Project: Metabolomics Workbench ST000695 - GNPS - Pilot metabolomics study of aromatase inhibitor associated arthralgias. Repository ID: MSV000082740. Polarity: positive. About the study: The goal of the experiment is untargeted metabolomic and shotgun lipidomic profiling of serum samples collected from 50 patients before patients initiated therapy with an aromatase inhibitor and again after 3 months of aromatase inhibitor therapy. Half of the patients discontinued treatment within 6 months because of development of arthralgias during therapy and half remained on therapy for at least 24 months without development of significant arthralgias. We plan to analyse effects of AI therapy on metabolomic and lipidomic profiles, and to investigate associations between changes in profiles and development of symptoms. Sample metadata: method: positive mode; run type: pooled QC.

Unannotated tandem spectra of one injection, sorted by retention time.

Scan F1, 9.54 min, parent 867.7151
867.7095	100
850.7585	11
578.5256	11
593.5027	8
549.4922	7
594.5083	7
577.5179	6
567.4828	6
566.4814	6
550.4910	6
552.4935	4
809.5972	4
580.5227	4
579.5352	3
568.4799	3
850.6873	3
832.7408	3
547.4738	3
576.4996	2
575.5139	2
575.4950	2
522.5159	2
598.4869	2
573.4874	2
580.5530	2
548.4742	2
576.5312	2
545.4361	1

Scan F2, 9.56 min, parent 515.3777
515.3724	100
195.0376	37
59.0623	31
454.9763	27
498.4631	14
455.0032	14
116.9683	9
237.0875	5
321.2320	4
100.1123	2

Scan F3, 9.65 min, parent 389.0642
195.0358	100
116.9681	30
371.0525	20
389.0628	8
134.9780	4
329.0064	2
152.9888	2

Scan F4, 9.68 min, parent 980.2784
980.2723	100
429.0878	22
503.1061	18
355.0697	15
281.0510	13
341.0178	7
221.0842	6
415.0345	4
963.2425	3
295.1023	3
299.0614	2
369.1218	1
207.0317	1
147.0655	1
977.1112	1
359.0276	1
266.9984	1
400.9854	1
725.1623	1
326.9647	1
489.0518	1
577.1224	1
225.0424	1

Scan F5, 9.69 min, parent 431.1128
237.0818	100
195.0359	69
116.9677	16
431.1128	7
152.9868	3
134.9775	2
371.0504	2
59.0616	1

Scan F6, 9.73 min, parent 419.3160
149.0240	100
195.0308	34
116.9743	26
71.0890	25
85.1002	25
59.0658	21
402.3148	19
359.0009	12
275.1759	11
275.1602	8
316.9687	6
127.1520	5
195.0473	4
71.0985	4

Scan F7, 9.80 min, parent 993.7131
648.5039	100
195.0362	64
647.4988	54
976.7402	28
696.5107	16
597.4744	7
990.5893	6
695.4913	6
674.5400	5
623.4977	5
311.2415	4
116.9673	4
293.2278	4
338.2796	4
649.5029	3
312.2371	3
673.5142	3
573.4691	3
337.2671	3
672.4962	3

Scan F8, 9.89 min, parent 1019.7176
195.0364	100
1019.7209	86
674.5267	7
1002.7090	7
116.9720	7
797.6654	7
825.6813	5
698.5401	3
899.7186	3
825.6148	3
825.6472	3
698.4897	3
1002.7537	2
873.7031	2
825.7028	2
309.2204	2
674.5010	2
673.5190	2
698.5149	2
597.4727	2
574.5119	2
1002.8713	2
959.6113	1

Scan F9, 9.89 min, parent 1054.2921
1054.2898	100
355.0696	28
429.0883	16
503.1070	14
281.0514	11
221.0846	7
1037.2656	5
341.0185	5
577.1243	4
415.0364	4
295.1027	3
369.1208	2
299.0608	2
207.0321	1
266.9986	1
1050.8949	1
147.0655	1
400.9832	1
489.0527	1
359.0253	1
799.1779	1
225.0428	1
1021.2376	1
326.9630	1
239.0942	1

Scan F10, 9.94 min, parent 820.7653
522.4584	100
523.4624	96
521.4507	70
549.4767	60
575.4936	60
548.4738	52
603.5242	49
547.4651	47
520.4426	42
574.4885	40
577.5079	33
546.4575	32
803.7000	29
576.5031	27
602.5201	24
519.4387	13
573.4857	10
545.4537	8
601.5192	6
551.4912	4
785.6860	4
818.0851	3
550.4885	3
524.4719	3
264.2413	3
263.2361	3
525.4769	2
605.5416	2

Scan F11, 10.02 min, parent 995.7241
195.0355	100
650.5208	96
649.5161	57
978.7649	20
648.5053	16
696.5031	10
647.4981	7
599.4984	6
116.9673	5
339.2897	5
674.5260	5
695.5092	5
623.5037	4
311.2383	4
673.5181	3
340.2889	3
575.5009	3

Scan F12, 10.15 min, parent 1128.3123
1128.3080	100
429.0881	15
355.0695	14
503.1056	5
281.0515	5
1111.2828	4
221.0847	4
341.0173	3
295.1031	2
577.1243	1
369.1216	1
415.0354	1
651.1392	1
207.0325	1
1095.2499	1
299.0635	1
489.0522	1
1124.6843	1

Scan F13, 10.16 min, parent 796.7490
523.4625	100
522.4581	73
551.4925	64
550.4871	47
496.4436	46
579.5243	41
497.4457	41
525.4775	34
524.4739	30
578.5201	25
521.4546	20
495.4373	18
553.5050	12
549.4844	11
552.5052	8
577.5169	7
607.5573	3
779.6852	3
494.4272	2
467.4087	2
537.4797	2

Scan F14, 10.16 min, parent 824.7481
824.7482	100
549.4836	15
523.4678	12
551.4855	12
550.4824	11
525.4717	10
578.5106	10
524.4651	9
577.5131	9
547.4683	8
579.5176	8
575.5015	7
521.4535	7
526.4789	7
552.4962	7
603.5316	4
553.5046	3
527.4819	3
580.5252	3
548.4843	2
522.4541	2
548.4644	2
606.5494	2
581.5352	1
607.5345	1
576.5023	1
553.4782	1
313.2739	1

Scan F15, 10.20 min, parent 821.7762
548.4745	100
576.5056	86
524.4745	75
550.4901	56
547.4714	53
522.4590	49
523.4714	45
575.5024	35
521.4556	27
549.4865	27
578.5211	20
604.5369	10
577.5166	8
804.7092	7
552.5044	4
603.5338	3
819.1010	3
263.2370	2
520.4430	2
313.2744	2
551.4999	2
786.6976	2
211.2058	1
239.2375	1
264.2393	1
285.2415	1
519.4368	1
314.2779	1

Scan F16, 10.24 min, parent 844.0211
544.5403	100
575.4962	69
826.7894	25
785.6031	24
185.0767	12
578.5151	7
184.0777	4

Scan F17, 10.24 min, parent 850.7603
850.7654	100
576.4979	12
577.5050	11
551.4897	9
552.4954	9
550.4832	7
578.5128	7
575.4946	7
553.5010	6
579.5171	5
549.4772	5
604.5276	4
833.7360	4
605.5281	3
603.5234	2
574.4898	2
554.5040	1
799.6328	1
548.4670	1
815.6475	1
580.5331	1
548.4872	1
815.7292	1

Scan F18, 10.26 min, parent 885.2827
885.2858	100
580.8270	41
563.5045	29
612.8845	26
581.8345	26
866.8314	24
867.8284	14
564.5089	13
587.5040	12
868.7416	11
589.5180	11
867.7421	9
599.5021	8
613.8813	7
613.9048	7
264.2683	7
611.4966	6
586.5900	6
575.4969	5
586.4902	5
625.5214	5
585.4904	5
600.5067	4
588.4973	4
597.4946	4
879.7332	4
626.5199	4
590.5087	3

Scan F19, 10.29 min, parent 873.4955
575.4994	100
576.5024	99
600.5032	91
856.7416	86
599.5004	82
574.4890	59
578.5195	48
573.4856	46
602.5190	46
577.5167	36
601.5166	29
838.7321	14
855.7391	8
263.2368	8
870.9649	7
261.2215	6
313.2737	5
604.5349	5
339.2887	4
337.2731	4
264.2400	3
314.2766	3
262.2247	3
550.4895	3
245.2264	2
603.5319	2
239.2369	2
243.2106	2

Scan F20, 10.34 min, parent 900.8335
601.5106	100
603.5248	96
883.7635	88
602.5210	84
600.5059	76
605.5397	32
604.5373	29
599.5008	26
627.5251	19
577.5092	14
626.5211	14
576.5048	13
865.7511	11
575.4995	7
897.8928	5
578.5225	5
579.5245	5
629.5415	4
598.4896	4
339.2879	4
625.5169	3
340.2924	3
263.2360	3
261.2196	3
628.5382	3
882.7557	2
596.8552	2
550.4890	2

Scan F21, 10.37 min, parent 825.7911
551.4933	100
552.4969	87
525.4764	55
579.5226	49
550.4894	47
580.5284	44
526.4798	37
524.4730	34
578.5197	21
553.5073	21
549.4818	18
554.5103	17
523.4686	14
577.5139	8
808.7291	3
823.1010	2
522.4578	2
239.2362	2

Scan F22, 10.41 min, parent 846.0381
828.8026	100
549.4796	84
550.4821	70
574.4940	67
575.4982	32
548.5480	31
728.3363	27
573.4961	24
546.5435	15
545.4420	15
547.4667	12
828.6878	10
549.5120	8
548.5795	8

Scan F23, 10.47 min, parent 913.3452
609.8660	100
608.8593	87
610.8723	84
611.8780	55
612.8821	34
613.8877	14
607.8543	7
895.8632	3
894.8634	3
575.4999	2
601.5135	2
577.5131	2
910.3901	2
614.8950	2
603.5320	2

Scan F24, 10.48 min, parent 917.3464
612.8823	100
917.3405	82
613.8897	75
611.8781	17
614.8942	10
610.8857	3
914.3973	2

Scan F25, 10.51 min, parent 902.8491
603.5240	100
602.5199	83
605.5391	66
604.5360	62
601.5143	46
885.7782	45
600.5042	14
629.5396	12
628.5361	8
578.5201	8
579.5237	7
867.7663	6
577.5133	6
599.5016	5
899.8936	3
576.5031	3
607.5527	3
627.5331	3
606.5502	2
263.2365	2
339.2887	2
265.2505	2
340.2927	2
575.4984	2
264.2391	2
266.2564	1
631.5537	1
884.7756	1

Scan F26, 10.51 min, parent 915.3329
915.3289	100
611.8783	52
610.8718	50
612.8845	32
613.8890	12
609.8626	5
614.8927	1
59.0629	1
603.5267	1
602.5212	1
604.5345	1
605.5440	1
912.3684	1

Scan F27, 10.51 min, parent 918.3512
613.8887	100
918.3469	79
612.8842	21
614.8964	21
611.8969	3
915.3960	2
615.8969	1

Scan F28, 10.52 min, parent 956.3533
956.3566	100
613.8880	18
59.0637	6
614.8943	5
612.8806	4
100.1125	3
762.6113	2
575.4974	2
762.5806	2
938.8196	1
939.7878	1
939.7540	1
578.5168	1
603.5405	1
920.8655	1
625.5229	1
611.9302	1
953.2754	1
939.8465	1
612.9057	1
602.5193	1

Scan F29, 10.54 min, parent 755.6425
755.6403	100
369.3506	36
59.0628	19
245.2285	4
259.2463	4
287.2861	4
161.1316	3
59.0803	2
165.1644	2
107.9765	1
195.0403	1
133.1055	1
482.3958	1
313.2884	1

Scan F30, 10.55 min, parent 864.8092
565.5099	100
564.5056	87
591.5248	72
590.5212	53
579.5224	43
577.5123	43
578.5188	37
563.5002	36
605.5390	33
576.5048	28
604.5364	24
567.5245	20
566.5182	20
589.5148	19
593.5401	11
575.5049	9
603.5308	8
549.4860	7
847.7642	7
592.5363	7
562.4882	3
619.5618	3
550.4856	2
862.0160	2

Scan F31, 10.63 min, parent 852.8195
579.5245	100
578.5209	89
552.5060	55
553.5092	54
577.5170	25
551.5010	21
550.4894	4
581.5400	3
607.5555	2
580.5354	2
835.7626	2
850.0500	2
606.5502	1
239.2366	1
549.4869	1

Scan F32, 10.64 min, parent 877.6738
578.5187	100
577.5155	83
604.5350	82
603.5312	64
860.7751	14
576.5056	13
580.5340	9
575.5026	7
579.5310	6
265.2528	5
874.9817	5
606.5499	5
266.2564	3
339.2892	2
605.5500	2
239.2371	2
576.6717	2
602.5980	2
313.2744	2
842.7626	1
247.2422	1
340.2928	1
575.6708	1

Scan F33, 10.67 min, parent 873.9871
574.5911	100
576.5023	79
575.5002	45
600.5015	44
856.7421	44
574.4894	39
856.8414	34
599.4969	28
602.5262	18
577.5164	18
601.5069	18
252.2675	16
603.5148	14
578.5249	14
600.6097	13
573.5010	11
576.6118	10
573.4813	7
602.6249	6
838.7222	6
263.2398	5
338.2633	5
261.2191	4
604.1321	4
184.0733	4
576.5923	3
602.4941	3
600.5876	3

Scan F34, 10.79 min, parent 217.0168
217.0179	100
175.9858	18
173.0824	11
158.0135	8
133.9752	8
115.9645	8
155.0699	7
157.9739	5
199.1001	5
55.0557	3
83.0503	3
98.9754	3
111.0447	3
134.9576	2
89.0611	2
55.0620	1
127.0783	1
69.0712	1
101.0603	1
72.9606	1
157.0205	1
143.9725	1
57.9394	1

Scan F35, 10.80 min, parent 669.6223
371.3585	100
370.3545	82
669.6260	49
372.3606	41
369.3503	25
161.1298	3
244.2134	2
259.2375	2
148.1203	2
206.1963	2
370.7409	2
248.2452	2
370.1612	2
147.1188	2
162.1328	2
135.1190	2
245.2177	1
165.1592	1
217.1880	1
229.1930	1
220.2182	1
230.1988	1
176.1479	1
149.1259	1
243.2042	1
371.2166	1
370.2791	1
205.1855	1

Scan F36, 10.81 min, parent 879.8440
606.5514	100
578.5203	91
580.5350	88
605.5486	66
577.5171	63
579.5321	62
552.5060	5
862.7889	4
876.9851	3
551.5001	3
265.2528	2
239.2365	2
267.2678	1
604.6124	1
608.5660	1
266.2560	1

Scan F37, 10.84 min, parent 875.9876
576.5043	100
602.5193	96
578.5199	87
575.5006	54
577.5146	45
601.5138	42
858.8669	20
858.7587	19
604.5326	18
603.5344	11
576.6050	11
602.6298	5
872.9946	3
594.6321	3
263.2378	3

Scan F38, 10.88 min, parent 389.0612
195.0363	100
116.9685	25
371.0540	20
389.0658	7
134.9788	4
152.9890	2
329.0078	1

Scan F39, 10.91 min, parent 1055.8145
1055.8164	100
195.0358	82
871.7686	24
867.8093	14
1037.9904	13
873.7682	9
866.8146	8
580.5452	6
1038.7633	5
1037.9651	4
116.9706	4
699.4538	4
579.5270	3
582.5624	3
1020.0159	2
579.5580	2
905.8165	2
872.7835	2
1039.2875	2
581.5255	2
873.8191	1
872.7461	1
871.7029	1
134.9769	1
355.0574	1
1036.9979	1
237.0915	1
200.1731	1

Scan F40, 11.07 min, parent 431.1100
237.0829	100
195.0359	65
116.9685	15
431.1112	9
134.9791	3
152.9899	1

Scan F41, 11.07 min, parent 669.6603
370.3544	100
369.3508	69
161.1324	2
147.1167	2
135.1162	2
243.2104	1
175.1473	1
244.2139	1
259.2404	1

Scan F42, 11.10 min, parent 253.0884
195.0357	100
116.9686	66
59.0632	39
253.0898	14
134.9789	4
88.9381	2
152.9907	2
114.9535	2
59.0866	1

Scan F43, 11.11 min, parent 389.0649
195.0358	100
116.9686	32
371.0529	20
389.0637	6
134.9789	4
152.9884	2
329.0061	1

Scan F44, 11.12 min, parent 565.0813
371.0534	100
195.0355	24
329.0084	14
565.0801	9
310.9962	5
353.0444	3
268.9471	3
116.9694	3
134.9773	2
237.0851	1
203.0763	1

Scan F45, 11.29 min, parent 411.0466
217.0179	100
411.0464	21
195.0359	12
116.9683	2
217.1038	1

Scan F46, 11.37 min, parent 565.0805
371.0533	100
195.0356	26
329.0083	13
565.0826	11
310.9953	4
353.0399	4
268.9479	3
116.9682	3
237.0856	2
369.8788	1

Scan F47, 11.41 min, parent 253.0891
195.0358	100
116.9683	63
59.0630	40
253.0880	12
134.9782	5
88.9375	2
152.9892	2
114.9521	2

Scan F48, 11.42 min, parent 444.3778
444.3736	100
59.0623	66
315.1809	29
427.3128	22
427.3810	17
427.2776	15
384.2156	13
185.1151	12
165.0943	11
217.0202	10
250.1789	9
89.0611	8
409.3018	7
409.3846	7
403.1831	7
195.0325	6
121.0690	6
139.1119	5
297.2444	5
277.2201	4
209.1193	4
203.1299	4
426.3038	4
325.2830	3
133.0919	3
55.0574	3
217.1140	3
409.3575	2

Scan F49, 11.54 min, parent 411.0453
217.0181	100
411.0458	21
195.0358	10
116.9679	2

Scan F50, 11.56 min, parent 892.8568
892.8491	100
619.6015	76
593.5854	47
591.5707	18
827.6572	14
621.6172	14
875.8358	12
647.6367	11
577.5211	10
857.7065	8
605.5543	7
549.4864	6
579.5269	4
565.5666	4
621.5787	3
834.5909	3
563.5366	3
845.6652	3
593.5460	3
607.5640	3
369.3554	3
834.6248	3
810.5984	3
857.7362	3
575.3780	3
875.7889	3
535.4708	2
857.6598	2

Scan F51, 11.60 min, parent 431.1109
237.0831	100
195.0362	66
116.9684	15
431.1104	9
134.9783	3
152.9891	2
